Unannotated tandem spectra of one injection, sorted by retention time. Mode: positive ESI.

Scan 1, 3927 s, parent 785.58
high [> 20 %] at m/z 184.073 185.077.
mid [5–20 %] at m/z 86.097 186.078.

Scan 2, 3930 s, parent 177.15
high [> 20 %] at m/z 59.050 149.024.

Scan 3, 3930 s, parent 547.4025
high [> 20 %] at m/z 102.985 105.001 120.996.
mid [5–20 %] at m/z 57.071 71.086 73.029 85.102.

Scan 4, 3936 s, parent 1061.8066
high [> 20 %] at m/z 105.001 782.569 783.573.
mid [5–20 %] at m/z 77.006 85.102 97.102 531.408 784.576.

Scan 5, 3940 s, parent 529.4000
high [> 20 %] at m/z 416.314 529.398.
mid [5–20 %] at m/z 154.084.
low [≤ 5 %] at m/z 52.007 68.953 108.063 140.052 204.911 457.435 484.377.

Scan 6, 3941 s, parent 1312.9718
high [> 20 %] at m/z 184.073 782.569 783.573.
mid [5–20 %] at m/z 531.408 784.576 1061.809.
low [≤ 5 %] at m/z 125.000.

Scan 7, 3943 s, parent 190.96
high [> 20 %] at m/z 108.905 149.931.
mid [5–20 %] at m/z 149.024.
low [≤ 5 %] at m/z 167.942.

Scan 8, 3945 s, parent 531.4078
high [> 20 %] at m/z 105.001.
mid [5–20 %] at m/z 57.071 69.071 71.086 73.029 77.006 85.102.
low [≤ 5 %] at m/z 97.102.

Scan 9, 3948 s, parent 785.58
high [> 20 %] at m/z 184.073 185.077.
mid [5–20 %] at m/z 86.097 186.078.

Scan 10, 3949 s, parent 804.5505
high [> 20 %] at m/z 86.097 146.982 184.073.
mid [5–20 %] at m/z 67.055 81.071 95.086 185.077 599.503 621.486.
low [≤ 5 %] at m/z 622.488.

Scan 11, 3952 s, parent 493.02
high [> 20 %] at m/z 88.022 116.053 392.090 493.017.
mid [5–20 %] at m/z 59.991 340.059 342.038 356.018 393.094 410.103.

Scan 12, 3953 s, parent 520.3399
high [> 20 %] at m/z 104.107 184.074.
mid [5–20 %] at m/z 86.097.

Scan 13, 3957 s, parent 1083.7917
high [> 20 %] at m/z 313.181 553.391.
mid [5–20 %] at m/z 184.074 314.185.

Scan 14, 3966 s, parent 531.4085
high [> 20 %] at m/z 105.001.
mid [5–20 %] at m/z 57.071 69.071 71.086 73.029 77.006 85.102.
low [≤ 5 %] at m/z 97.102.

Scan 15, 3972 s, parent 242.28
high [> 20 %] at m/z 130.159 210.076.
mid [5–20 %] at m/z 57.071 71.086 174.942 211.080.

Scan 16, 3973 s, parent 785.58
high [> 20 %] at m/z 184.073 185.077.
mid [5–20 %] at m/z 86.097 186.078.

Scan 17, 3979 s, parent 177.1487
high [> 20 %] at m/z 59.050 149.023.

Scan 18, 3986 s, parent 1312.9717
high [> 20 %] at m/z 184.073 782.569 783.573.
mid [5–20 %] at m/z 784.576.
low [≤ 5 %] at m/z 125.000.

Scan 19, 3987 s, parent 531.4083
high [> 20 %] at m/z 105.001.
mid [5–20 %] at m/z 57.071 71.086 73.029 85.102.
low [≤ 5 %] at m/z 69.071 77.006 97.102.

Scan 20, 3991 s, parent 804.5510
high [> 20 %] at m/z 86.097 146.982.
mid [5–20 %] at m/z 67.055 81.071 95.086 184.074 465.238 599.504 621.486 782.570.

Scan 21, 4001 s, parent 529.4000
high [> 20 %] at m/z 416.314 529.398.
mid [5–20 %] at m/z 154.084 417.316.
low [≤ 5 %] at m/z 75.939 104.107 110.113 155.087 445.831 447.798.

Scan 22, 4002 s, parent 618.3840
high [> 20 %] at m/z 547.348 618.384.
mid [5–20 %] at m/z 280.321 385.742 476.313 508.480 521.846 529.440 535.560 553.350.

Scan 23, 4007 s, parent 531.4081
high [> 20 %] at m/z 105.001.
mid [5–20 %] at m/z 57.071 71.086 73.029 77.006 85.102.
low [≤ 5 %] at m/z 69.071 97.102.

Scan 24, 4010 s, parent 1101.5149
high [> 20 %] at m/z 731.313 749.323 750.327.
mid [5–20 %] at m/z 548.208 732.316.

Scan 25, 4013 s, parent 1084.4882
high [> 20 %] at m/z 313.181 731.314 749.324.
mid [5–20 %] at m/z 548.209 662.243 713.304 732.316 750.327.
low [≤ 5 %] at m/z 477.124 553.391.

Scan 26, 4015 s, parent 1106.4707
high [> 20 %] at m/z 771.305 1106.470.
mid [5–20 %] at m/z 731.313 749.324 785.318 796.302.
low [≤ 5 %] at m/z 105.001 548.209 750.331 753.289.

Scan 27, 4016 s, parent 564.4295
high [> 20 %] at m/z 102.985 120.996.
mid [5–20 %] at m/z 59.061 71.086 193.017.
low [≤ 5 %] at m/z 57.071 69.071 74.991 85.102.

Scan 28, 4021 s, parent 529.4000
high [> 20 %] at m/z 416.314 529.398.
mid [5–20 %] at m/z 154.084.
low [≤ 5 %] at m/z 59.061 86.097 104.107 155.087 298.251 398.303 417.317.

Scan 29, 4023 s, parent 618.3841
high [> 20 %] at m/z 547.347 618.384.
mid [5–20 %] at m/z 430.305 476.310 501.342 548.350.
low [≤ 5 %] at m/z 81.071 86.097 95.086 478.228.

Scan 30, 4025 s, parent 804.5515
high [> 20 %] at m/z 86.097 146.982.
mid [5–20 %] at m/z 67.055 81.071 95.086 184.073 465.239 529.399 599.503 621.486.

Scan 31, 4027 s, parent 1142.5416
high [> 20 %] at m/z 731.313 749.324.
mid [5–20 %] at m/z 732.316 750.327.
low [≤ 5 %] at m/z 548.208.

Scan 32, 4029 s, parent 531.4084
high [> 20 %] at m/z 105.001.
mid [5–20 %] at m/z 57.071 69.071 71.086 73.029 77.006 85.102.
low [≤ 5 %] at m/z 97.102.

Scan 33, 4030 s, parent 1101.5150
high [> 20 %] at m/z 731.313 749.324.
mid [5–20 %] at m/z 548.209 732.316 750.327.

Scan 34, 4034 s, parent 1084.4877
high [> 20 %] at m/z 731.313 749.323.
mid [5–20 %] at m/z 548.208 662.242 713.303 732.316 750.327.
low [≤ 5 %] at m/z 477.123.

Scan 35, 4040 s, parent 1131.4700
high [> 20 %] at m/z 184.073 387.066 388.074 389.081 390.089 391.061 391.093 406.085 424.096 750.326.

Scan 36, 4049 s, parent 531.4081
high [> 20 %] at m/z 105.001.
mid [5–20 %] at m/z 57.071 69.071 71.086 73.029 77.006 85.102 97.102.

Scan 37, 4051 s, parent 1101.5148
high [> 20 %] at m/z 731.313 749.323 782.569.
mid [5–20 %] at m/z 548.208 732.316 750.326 783.573.

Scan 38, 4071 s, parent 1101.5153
high [> 20 %] at m/z 731.313 749.324.
mid [5–20 %] at m/z 548.209 732.315 750.327.
low [≤ 5 %] at m/z 662.243.

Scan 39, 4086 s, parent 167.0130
high [> 20 %] at m/z 84.960 102.971.
mid [5–20 %] at m/z 111.021 120.981 125.987.
low [≤ 5 %] at m/z 143.997.

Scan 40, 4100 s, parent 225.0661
high [> 20 %] at m/z 101.950 113.964 117.980 119.961 137.971 141.959 142.977 143.997 160.987 225.066.

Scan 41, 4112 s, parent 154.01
high [> 20 %] at m/z 113.964.
mid [5–20 %] at m/z 72.938 89.003 90.948 98.008 109.102 112.967 117.960 131.974.
low [≤ 5 %] at m/z 111.969.

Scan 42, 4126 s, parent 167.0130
high [> 20 %] at m/z 84.960 102.971.
mid [5–20 %] at m/z 111.021 120.981 125.986.
low [≤ 5 %] at m/z 143.997.

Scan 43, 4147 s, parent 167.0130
high [> 20 %] at m/z 84.960 102.971.
mid [5–20 %] at m/z 111.021 120.981 125.986.
low [≤ 5 %] at m/z 143.997.

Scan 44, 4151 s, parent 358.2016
high [> 20 %] at m/z 87.045 91.055 115.039 149.024 251.037.
mid [5–20 %] at m/z 194.974 230.890 248.901 274.052.
low [≤ 5 %] at m/z 250.189.

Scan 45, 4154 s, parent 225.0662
high [> 20 %] at m/z 101.950 113.964 119.961 137.971 141.959 142.977 160.987 225.066.
mid [5–20 %] at m/z 117.980 150.027.

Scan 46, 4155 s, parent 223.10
high [> 20 %] at m/z 113.964 141.959 149.023.
mid [5–20 %] at m/z 150.027 159.969 177.055.
low [≤ 5 %] at m/z 131.974 137.964.

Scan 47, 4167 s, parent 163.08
high [> 20 %] at m/z 57.071 82.015 89.060 100.025 105.034.
mid [5–20 %] at m/z 55.055 83.086 107.071 121.958 145.065.

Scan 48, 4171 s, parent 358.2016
high [> 20 %] at m/z 87.045 91.055 115.039 149.024 251.037.
mid [5–20 %] at m/z 194.974 230.890 248.901 250.189 274.053.

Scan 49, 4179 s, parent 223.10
high [> 20 %] at m/z 113.964 141.959 149.023.
mid [5–20 %] at m/z 159.969 177.055.
low [≤ 5 %] at m/z 137.964 150.027.

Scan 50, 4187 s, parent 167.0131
high [> 20 %] at m/z 84.960 102.971.
mid [5–20 %] at m/z 111.021 120.981 125.964 125.987.
low [≤ 5 %] at m/z 107.086 143.997 149.024.

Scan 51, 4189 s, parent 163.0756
high [> 20 %] at m/z 57.071 89.060 100.025 105.034 163.076.
mid [5–20 %] at m/z 82.015 83.086 107.071 121.958 145.065.

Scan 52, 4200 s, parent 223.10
high [> 20 %] at m/z 113.964 141.959 149.023.
mid [5–20 %] at m/z 159.969 177.055.
low [≤ 5 %] at m/z 150.027.

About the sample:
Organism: Aspergillus terreus
Mass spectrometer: Q Exactive
Dataset: FAC-MS A terreus
